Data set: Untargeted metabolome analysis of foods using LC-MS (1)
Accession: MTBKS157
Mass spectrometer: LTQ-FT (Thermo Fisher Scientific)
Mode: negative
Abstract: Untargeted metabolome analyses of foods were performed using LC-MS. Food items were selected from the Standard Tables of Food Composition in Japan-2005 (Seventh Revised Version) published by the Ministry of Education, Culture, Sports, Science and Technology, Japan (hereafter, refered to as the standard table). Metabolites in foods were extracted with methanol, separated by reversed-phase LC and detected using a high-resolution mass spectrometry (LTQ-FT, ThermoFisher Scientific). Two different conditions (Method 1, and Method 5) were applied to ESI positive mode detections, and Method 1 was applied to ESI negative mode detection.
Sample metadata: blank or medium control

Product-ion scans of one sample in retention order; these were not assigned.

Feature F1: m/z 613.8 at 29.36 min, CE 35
597.0 154
595.8 577
594.9 115
590.1 999
570.3 873
566.9 277
560.3 390
556.8 185
548.8 110
547.1 185
539.1 379

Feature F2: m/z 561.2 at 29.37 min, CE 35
553.1 219
551.9 506
545.0 349
543.8 387
542.8 999
541.3 132
529.7 563
517.5 445
515.7 470
514.7 205
499.9 97
492.9 220
441.9 342

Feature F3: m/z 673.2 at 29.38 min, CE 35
670.5 146
664.2 467
663.5 211
654.7 82
649.8 638
636.1 250
627.9 453
627.0 999
620.5 130
617.8 268
601.0 476
598.5 536
584.9 98

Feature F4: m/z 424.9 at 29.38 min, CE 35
410.8 59
407.1 999
394.4 557
388.1 225
382.8 225
380.9 231
378.9 403
377.9 211
353.4 254
351.1 102
340.9 381
339.7 157

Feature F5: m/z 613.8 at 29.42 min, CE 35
597.9 610
596.9 834
595.3 999
592.3 757
590.3 206
568.3 459
566.6 347
550.3 137
505.9 159
470.7 284

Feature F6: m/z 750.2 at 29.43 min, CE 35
733.0 769
732.3 172
731.7 800
718.9 818
706.1 999
702.8 237
658.9 198
649.6 417
412.1 221

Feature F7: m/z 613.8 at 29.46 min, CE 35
605.4 335
598.7 430
596.4 999
591.4 231
581.9 146
577.8 117
569.9 137
567.8 444
559.6 59
550.9 349
549.3 437
528.7 349
523.6 182
517.8 334
503.8 363
466.5 139
452.9 195

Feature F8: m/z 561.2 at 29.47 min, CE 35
545.6 32
543.5 62
542.9 396
537.9 51
529.5 261
517.7 85
514.9 999
506.0 83
499.1 37
489.9 289
487.7 80
476.2 121
469.3 105
443.0 79
429.9 130

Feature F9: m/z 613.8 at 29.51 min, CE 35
607.3 187
604.3 689
590.3 999
584.6 148
583.0 251
579.4 60
569.7 422
567.7 792
557.9 303
555.1 345
525.6 385

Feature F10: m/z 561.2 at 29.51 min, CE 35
546.9 158
543.1 625
532.8 369
530.8 999
516.8 638
515.2 587
514.6 700
500.7 541
498.7 144
495.8 188
486.9 355
470.9 519
465.0 372
422.6 443
415.0 668

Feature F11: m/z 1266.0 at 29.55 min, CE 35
1228.9 49
1106.1 999

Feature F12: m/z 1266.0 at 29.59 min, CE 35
1246.0 200
1221.8 81
1106.2 999

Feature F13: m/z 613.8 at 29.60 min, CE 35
613.9 556
604.9 177
596.4 298
594.7 326
583.6 654
570.9 803
570.1 771
567.8 432
551.7 885
550.9 187
541.9 972
539.6 704
533.1 999
523.9 353
482.5 176
295.3 509

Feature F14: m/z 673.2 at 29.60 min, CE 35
665.4 496
663.8 337
662.7 92
654.6 665
646.6 196
642.5 999
637.3 134
629.2 117
628.0 448
611.6 233
584.9 161
581.7 146
580.6 268
573.5 587
548.7 231
539.6 135
473.0 241

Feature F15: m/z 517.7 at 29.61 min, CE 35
509.3 995
500.6 795
499.8 563
489.9 999
485.4 375
473.5 208
472.1 371
455.7 471
434.2 385
387.8 608

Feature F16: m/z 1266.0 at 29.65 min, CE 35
1243.3 130
1219.4 24
1105.9 999

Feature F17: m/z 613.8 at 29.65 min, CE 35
609.7 282
604.5 108
595.8 989
567.8 999
550.0 428
543.7 157
526.0 394
517.1 292
468.2 224
423.1 118

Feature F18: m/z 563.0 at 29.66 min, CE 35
563.0 253
544.8 999
541.3 246
540.6 256
520.9 636
520.0 204
518.6 141
517.1 373
506.5 425
502.0 142
474.0 106
391.1 120
201.9 148

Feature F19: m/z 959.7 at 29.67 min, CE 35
915.4 334
875.6 299
813.4 999

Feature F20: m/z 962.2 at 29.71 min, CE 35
943.9 531
942.9 900
939.5 999
897.6 580
888.3 236

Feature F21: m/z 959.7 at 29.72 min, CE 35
959.9 995
915.7 328
874.5 999
843.6 519
816.0 501
687.7 217

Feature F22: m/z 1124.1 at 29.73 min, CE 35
1108.4 452
1106.2 999
1001.9 343

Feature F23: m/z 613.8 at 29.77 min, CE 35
613.6 529
605.4 213
598.9 554
596.1 142
593.6 999
583.4 506
580.1 359
570.2 230
568.6 166
560.2 413
539.6 283
525.8 342
520.7 142
467.7 84
400.1 185
353.1 274

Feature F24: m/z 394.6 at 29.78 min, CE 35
385.6 426
376.8 536
376.1 999
351.1 573
350.0 361
349.0 910
327.0 108
307.2 91
306.1 127
293.9 82
265.0 447
259.0 117
251.2 298
220.1 218

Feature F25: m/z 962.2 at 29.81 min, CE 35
925.3 999
917.3 997

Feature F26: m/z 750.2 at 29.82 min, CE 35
742.3 626
732.5 999
718.3 648
686.0 199

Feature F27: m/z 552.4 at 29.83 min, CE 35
534.3 167
533.4 167
530.8 131
529.7 432
529.0 999
517.3 359
514.9 199
510.5 328
506.9 474
505.8 384
484.1 203
464.6 160
463.0 81
459.9 145
423.7 81
409.1 131
261.0 118

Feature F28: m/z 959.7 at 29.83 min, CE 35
936.6 230
914.7 999
909.7 297

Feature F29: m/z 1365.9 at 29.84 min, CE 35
1360.5 999

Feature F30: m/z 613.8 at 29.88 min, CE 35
611.5 213
599.6 126
596.9 99
595.8 413
590.6 316
582.6 180
575.7 134
567.8 999
559.9 149
524.9 50
508.8 142
493.7 222
468.0 349
422.2 113

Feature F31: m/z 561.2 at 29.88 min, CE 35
554.4 540
552.1 526
543.5 295
542.9 213
532.4 172
518.9 328
516.8 352
515.0 999
499.0 173
493.8 214
493.2 138
490.1 250
487.0 482
455.5 505

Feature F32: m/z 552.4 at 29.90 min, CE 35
543.5 770
535.9 502
535.0 124
534.2 999
524.9 91
505.8 700
499.0 540
496.8 98
485.0 512
483.6 127
481.0 291
406.9 98
405.9 302
275.0 203
218.0 559
196.9 107

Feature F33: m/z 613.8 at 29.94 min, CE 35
605.7 968
595.7 398
594.7 382
592.3 381
586.6 111
585.0 999
570.3 125
569.2 105
567.5 402
559.0 217
523.4 284
499.9 142
496.6 150
484.0 490

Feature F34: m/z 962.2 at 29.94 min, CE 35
941.8 364
922.2 999

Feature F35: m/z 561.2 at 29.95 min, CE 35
561.0 999
552.6 135
543.9 438
543.0 711
539.4 121
517.8 105
516.3 595
514.9 490
504.0 131
499.0 53
497.9 543
493.8 113
492.9 657
492.0 53
477.1 94
456.0 119
413.1 118

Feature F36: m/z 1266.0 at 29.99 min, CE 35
1245.9 157
1106.1 999
1006.4 28

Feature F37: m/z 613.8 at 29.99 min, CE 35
604.9 668
603.6 683
592.6 329
591.8 304
590.9 248
572.9 244
570.3 138
568.9 181
545.2 999
540.8 153
524.0 532
456.1 654

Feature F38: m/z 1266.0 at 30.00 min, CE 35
1107.1 343
1105.9 999
1006.1 318

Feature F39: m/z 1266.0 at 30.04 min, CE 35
1145.9 59
1105.9 999
1005.9 88

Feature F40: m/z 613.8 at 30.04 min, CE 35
613.8 199
597.6 265
595.3 999
590.8 524
586.4 686
581.9 248
567.7 470
561.2 382
557.3 64
534.5 199
524.0 195
521.2 136
502.9 540
451.7 190
413.2 318
218.1 412

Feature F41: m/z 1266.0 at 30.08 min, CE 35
1105.9 999
1006.1 187

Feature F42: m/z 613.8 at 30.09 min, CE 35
605.5 79
604.7 401
595.8 571
584.5 999
571.3 527
567.9 157
539.0 166
523.2 216
522.1 200
521.0 122
512.1 381
482.0 226
455.3 149

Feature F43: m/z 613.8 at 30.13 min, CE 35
605.5 689
604.4 999
597.8 84
595.1 878
590.3 226
585.7 114
582.9 442
571.0 98
567.5 645
550.0 128
545.7 152
528.9 121
527.4 151
524.0 131
521.8 341
433.6 196

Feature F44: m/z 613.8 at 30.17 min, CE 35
595.6 283
594.7 455
592.2 62
590.9 999
588.0 214
586.5 81
585.6 238
576.9 282
569.6 304
567.8 193
547.9 352
527.1 107
398.1 72

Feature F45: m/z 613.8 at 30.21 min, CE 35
596.1 980
595.2 503
592.7 233
591.3 813
582.6 345
582.0 325
581.3 351
578.7 873
569.8 320
568.6 277
567.8 384
566.8 442
564.8 695
546.0 230
524.2 361
520.6 999
484.4 164
480.6 639
476.0 172
467.9 370
289.0 278
251.0 99

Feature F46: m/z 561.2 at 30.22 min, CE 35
543.3 999
542.3 118
524.1 526
516.2 160
415.2 141
406.7 125

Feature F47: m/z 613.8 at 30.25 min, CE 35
613.5 96
603.5 999
595.8 564
569.4 460
568.3 230
547.1 103
433.8 263

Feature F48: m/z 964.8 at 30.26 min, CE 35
943.1 999
918.8 890
904.4 638
900.8 135
720.0 150

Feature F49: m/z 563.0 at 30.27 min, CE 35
562.7 755
553.3 538
549.1 637
545.9 194
544.6 321
542.0 458
541.4 741
518.8 581
516.9 421
495.0 999
478.5 755
473.2 832
403.6 451

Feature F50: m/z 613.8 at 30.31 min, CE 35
596.1 161
568.1 481
567.4 228
540.7 281
525.7 148
512.0 999

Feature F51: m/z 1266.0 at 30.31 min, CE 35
1252.7 108
1220.2 81
1107.1 125
1106.1 999
1006.4 24
1005.7 198
906.2 31
